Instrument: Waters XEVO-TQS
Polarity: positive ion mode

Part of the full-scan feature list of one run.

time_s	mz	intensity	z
9	85.971	2.1e6	-
11	130.287	3.4e6	-
13	222.500	2.2e6	-
15	118.440	1.8e6	-
15	281.154	1.7e6	-
17	128.878	5.4e7	-
17	128.814	5.4e7	-
17	128.942	5.2e7	-
17	129.135	5.1e7	-
17	129.007	5.1e7	-
17	128.750	4.6e7	-
17	129.071	4.5e7	-
17	129.199	4.4e7	-
17	128.494	3.1e7	-
17	129.327	2.3e7	-
17	144.760	7.9e6	-
17	235.179	6.4e6	-
17	235.051	6.0e6	-
17	235.243	3.4e6	-
17	178.892	2.5e6	-
17	144.504	2.3e6	-
17	209.117	1.5e6	-
17	162.242	1.5e6	-
17	129.583	1.4e6	-
19	145.144	5.6e6	-
19	83.602	2.4e6	-
19	158.977	2.4e6	-
19	162.883	2.0e6	-
19	162.691	1.2e6	-
21	111.075	3.6e6	-
21	110.883	3.5e6	-
21	110.691	3.2e6	-
21	162.947	3.0e6	-
21	294.857	2.8e6	-
21	112.997	2.7e6	-
21	117.287	2.7e6	-
21	150.331	2.7e6	-
21	163.139	2.2e6	-
21	148.602	2.0e6	-
21	127.854	1.8e6	-
21	126.893	1.6e6	-
21	142.839	1.5e6	-
21	194.581	1.3e6	-
23	199.512	2.0e6	-
23	161.922	2.0e6	-
23	178.636	1.8e6	-
23	85.907	1.8e6	-
23	100.893	1.6e6	-
25	117.159	2.7e6	-
25	134.130	2.5e6	-
25	280.642	1.8e6	-
25	142.903	1.6e6	-
25	128.174	1.3e6	-
28	117.095	2.8e6	-
28	117.736	2.7e6	-
28	218.914	2.6e6	-
28	142.967	1.9e6	-
28	280.962	1.7e6	-
28	174.025	1.4e6	-
30	112.868	1.9e6	-
30	102.494	1.7e6	-
32	161.730	2.6e6	-
32	128.046	2.0e6	-
34	234.795	1.8e6	-
34	280.706	1.7e6	-
34	133.169	1.6e6	-
34	227.239	1.6e6	-
34	156.991	1.4e6	-
36	197.014	1.7e6	-
36	224.549	1.7e6	-
36	116.135	1.7e6	-
36	181.582	1.5e6	-
38	234.731	2.3e6	-
38	194.197	2.2e6	-
38	181.710	1.9e6	-
40	179.212	2.3e6	-
40	159.105	2.3e6	-
40	179.020	1.9e6	-
40	292.551	1.8e6	-
40	132.016	1.2e6	-
42	87.316	2.9e6	-
42	178.572	2.8e6	-
42	219.362	2.0e6	-
42	329.113	1.9e6	-
42	113.765	1.6e6	-
42	120.169	1.5e6	-
44	295.049	2.2e6	-
44	134.322	2.0e6	-
44	295.241	2.0e6	-
44	219.170	2.0e6	-
44	193.748	1.5e6	-
46	162.242	2.8e6	-
46	117.607	2.5e6	-
46	114.149	2.3e6	-
46	141.238	1.6e6	-
48	158.144	1.8e6	-
48	235.371	1.8e6	-
48	85.010	1.8e6	-
48	174.281	1.6e6	-
48	86.163	1.6e6	-
48	249.394	1.5e6	-
48	193.812	1.5e6	-
48	134.002	1.4e6	-
48	198.679	1.3e6	-
50	143.095	2.0e6	-
50	218.978	1.6e6	-
50	143.287	1.5e6	-
52	159.041	2.2e6	-
52	157.952	2.0e6	-
52	159.297	1.9e6	-
52	161.922	1.9e6	-
52	158.848	1.6e6	-
52	139.189	1.2e6	-
54	86.740	2.5e6	-
54	115.942	1.9e6	-
54	235.243	1.8e6	-
54	84.882	1.7e6	-
54	171.528	1.7e6	-
54	148.218	1.4e6	-
56	86.035	2.4e6	-
56	127.149	2.3e6	-
56	219.234	2.0e6	-
56	159.937	1.9e6	-
58	160.513	2.5e6	-
58	129.135	2.2e6	-
58	163.139	2.1e6	-
58	194.325	1.8e6	-
60	83.602	3.0e6	-
60	199.319	2.9e6	-
60	99.548	2.4e6	-
60	85.139	2.4e6	-
60	127.982	2.3e6	-
60	219.298	2.3e6	-
60	172.168	2.3e6	-
60	85.075	2.1e6	-
60	159.361	2.0e6	-
62	295.177	2.8e6	-
62	69.064	2.5e6	-
62	129.199	2.2e6	-
64	127.021	2.4e6	-
64	126.061	1.8e6	-
64	172.232	1.5e6	-
64	199.960	1.4e6	-
66	84.370	2.6e6	-
66	181.582	2.3e6	-
66	113.381	1.7e6	-
66	199.448	1.7e6	-
66	157.248	1.6e6	-
66	130.415	1.6e6	-
68	143.031	3.6e6	-
68	142.903	2.1e6	-
68	117.607	2.0e6	-
68	117.671	1.9e6	-
68	163.331	1.9e6	-
68	148.602	1.8e6	-
68	181.133	1.7e6	-
68	158.784	1.6e6	-
68	132.016	1.5e6	-
70	116.839	2.4e6	-
70	179.148	2.1e6	-
70	162.883	1.8e6	-
70	127.213	1.6e6	-
72	111.011	3.8e6	-
72	224.549	2.5e6	-
72	181.646	2.4e6	-
72	128.366	2.2e6	-
72	224.613	2.2e6	-
72	69.000	1.9e6	-
74	224.357	6.4e6	-
74	224.101	5.7e6	-
74	224.165	5.7e6	-
74	223.845	5.5e6	-
74	224.229	5.5e6	-
74	159.233	2.8e6	-
74	126.829	2.7e6	-
74	129.327	2.2e6	-
74	157.952	1.9e6	-
74	224.997	1.8e6	-
74	224.677	1.6e6	-
74	116.199	1.3e6	-
76	179.084	3.0e6	-
76	159.169	2.5e6	-
76	158.080	2.5e6	-
76	129.775	2.4e6	-
76	293.448	2.3e6	-
76	178.572	2.2e6	-
76	158.016	2.1e6	-
76	207.196	2.0e6	-
76	182.350	1.8e6	-
79	69.256	2.7e6	-
79	116.006	2.2e6	-
79	234.987	2.1e6	-
79	198.807	2.1e6	-
81	102.110	6.9e6	-
81	101.853	6.5e6	-
81	101.021	2.7e6	-
81	198.935	2.7e6	-
81	100.445	2.6e6	-
81	178.828	2.5e6	-
81	174.986	1.7e6	-
